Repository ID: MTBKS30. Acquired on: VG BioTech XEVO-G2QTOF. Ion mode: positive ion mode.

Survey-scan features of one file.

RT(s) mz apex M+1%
681 227.181 2.2e2 -
681 236.960 2.0e2 -
681 625.303 1.2e2 -
681 282.220 1.1e2 -
682 349.174 2.3e2 -
682 140.107 2.0e2 -
682 381.175 1.9e2 -
682 254.162 1.8e2 -
682 479.315 1.5e2 -
683 335.196 2.5e2 -
683 365.171 1.5e2 -
683 212.160 1.5e2 -
683 347.190 1.2e2 -
684 1253.539 3.3e2 -
684 605.279 1.3e2 -
684 235.135 1.2e2 -
686 1251.563 2.9e2 -
686 365.164 1.7e2 -
687 349.179 3.0e2 -
687 242.281 1.7e2 -
687 347.181 1.3e2 -
687 656.288 1.2e2 -
687 289.138 3.6e2 -
687 184.989 1.4e2 -
688 289.144 3.7e2 -
688 284.332 1.8e2 -
688 525.235 1.4e2 -
688 279.086 1.1e2 -
689 523.846 1.8e2 -
690 501.838 4.2e2 -
690 167.034 4.2e2 -
690 898.615 4.0e2 -
690 986.645 3.9e2 29
690 899.594 3.2e2 -
690 112.082 2.0e2 -
691 171.149 4.2e2 -
691 479.826 3.1e2 -
691 235.180 2.6e2 -
691 409.268 1.4e2 -
691 129.063 1.2e2 -
693 490.289 6.0e2 -
693 744.580 4.5e2 62
693 534.816 2.6e2 72
693 1029.670 2.6e2 -
693 523.858 2.3e2 -
693 876.675 1.8e2 -
693 236.965 1.8e2 -
693 365.154 1.7e2 -
693 524.349 1.6e2 -
693 189.959 1.4e2 -
693 502.331 1.3e2 -
693 556.840 1.1e2 -
694 767.518 4.2e2 36
694 491.292 4.0e2 -
694 832.634 3.1e2 -
694 701.561 2.5e2 -
694 723.469 2.2e2 -
694 184.985 1.6e2 -
694 679.487 1.1e2 -
695 568.481 5.4e2 -
695 612.504 5.2e2 -
695 679.459 3.0e2 -
695 942.591 2.4e2 -
695 349.185 2.2e2 -
695 596.500 1.2e2 -
695 900.574 1.1e2 -
696 534.315 4.0e2 -
696 942.627 3.5e2 57
696 198.150 3.3e2 -
696 468.275 2.8e2 -
696 502.342 2.4e2 -
696 212.130 1.5e2 -
696 187.131 1.4e2 -
697 367.183 3.1e2 -
697 233.073 2.6e2 -
697 513.299 2.1e2 -
697 789.617 1.7e2 -
697 464.435 1.6e2 -
697 111.016 1.6e2 -
697 381.163 1.4e2 -
698 524.449 2.6e2 -
698 233.081 2.6e2 -
698 512.813 2.0e2 -
698 191.957 1.5e2 -
698 351.202 1.3e2 -
698 383.179 1.3e2 -
699 634.448 2.7e2 -
699 480.418 2.3e2 -
699 365.174 1.7e2 -
699 617.393 1.3e2 -
699 413.301 4.9e2 -
699 363.151 2.9e2 -
699 941.597 2.6e2 -
699 607.287 2.0e2 -
699 231.098 1.7e2 -
699 722.476 1.6e2 -
699 744.569 1.5e2 -
699 480.438 1.4e2 -
701 290.145 1.8e2 -
701 353.203 1.6e2 -
701 279.099 1.1e2 -
702 200.128 4.3e2 -
702 917.693 2.3e2 -
702 236.143 2.2e2 -
702 279.234 1.2e2 -
702 349.177 4.9e2 29
702 525.224 2.3e2 -
702 898.570 1.3e2 -
702 385.195 1.2e2 -
702 809.590 1.1e2 -
703 399.193 2.0e2 -
703 182.188 1.9e2 -
703 379.151 1.6e2 -
703 415.192 1.5e2 -
703 210.150 1.4e2 -
703 608.309 1.3e2 -
703 832.622 1.2e2 -
703 430.243 1.2e2 -
704 457.272 6.1e2 33
704 419.318 5.2e2 32
704 335.199 4.7e2 -
704 766.519 3.0e2 -
704 918.712 2.2e2 -
704 236.960 1.9e2 -
704 129.109 1.5e2 -
704 413.175 1.2e2 -
704 367.190 4.2e2 -
704 184.134 4.0e2 -
704 351.192 3.3e2 -
704 198.148 3.0e2 -
704 355.415 2.1e2 -
704 458.330 1.7e2 -
704 70.064 1.6e2 -
704 391.275 1.4e2 -
704 235.135 1.2e2 -
704 331.147 1.1e2 -
705 413.295 3.0e2 -
705 525.246 1.7e2 -
705 207.159 2.3e2 -
705 184.987 1.7e2 -
705 241.165 1.1e2 -
706 637.395 1.9e2 -
706 139.915 1.3e2 -
707 383.185 1.8e2 -
707 110.018 3.5e2 -
707 457.264 2.3e2 -
707 409.167 1.9e2 -
708 153.138 4.3e2 -
708 124.086 3.9e2 -
708 200.165 3.0e2 -
708 809.543 2.9e2 -
708 365.162 2.2e2 -
708 170.094 1.6e2 -
710 200.161 2.7e2 -
710 158.123 2.3e2 -
710 399.201 2.1e2 -
710 638.408 1.2e2 56
710 254.153 3.6e2 -
710 917.684 2.2e2 78
710 242.281 2.1e2 -
710 433.328 1.2e2 -
710 132.137 1.2e2 -
710 471.289 1.2e2 -
711 231.097 2.7e2 -
711 189.960 2.4e2 -
711 236.143 1.8e2 -
711 792.565 1.2e2 -
711 397.172 1.2e2 -
712 809.552 2.2e2 -
712 721.472 1.2e2 -
712 413.174 1.1e2 -
712 814.480 4.3e2 -
712 365.174 3.1e2 -
712 353.207 2.5e2 -
712 251.182 1.5e2 -
712 793.571 1.4e2 -
713 425.156 2.0e2 41
713 277.107 1.1e2 -
714 321.315 5.5e2 -
714 240.156 4.0e2 -
714 515.855 2.6e2 -
714 381.170 2.5e2 -
715 207.163 1.9e2 -
715 326.380 1.5e2 -
715 235.178 1.4e2 -
715 494.349 2.8e2 -
715 234.964 2.2e2 -
715 111.021 2.2e2 -
715 210.148 1.4e2 -
717 969.637 5.2e2 44
717 1013.666 4.5e2 -
717 493.839 3.1e2 -
717 537.872 1.7e2 -
717 428.998 1.3e2 -
718 548.330 5.3e2 -
718 367.181 2.8e2 -
718 233.079 2.1e2 -
719 839.563 2.6e2 -
719 548.840 2.4e2 59
719 969.671 2.4e2 -
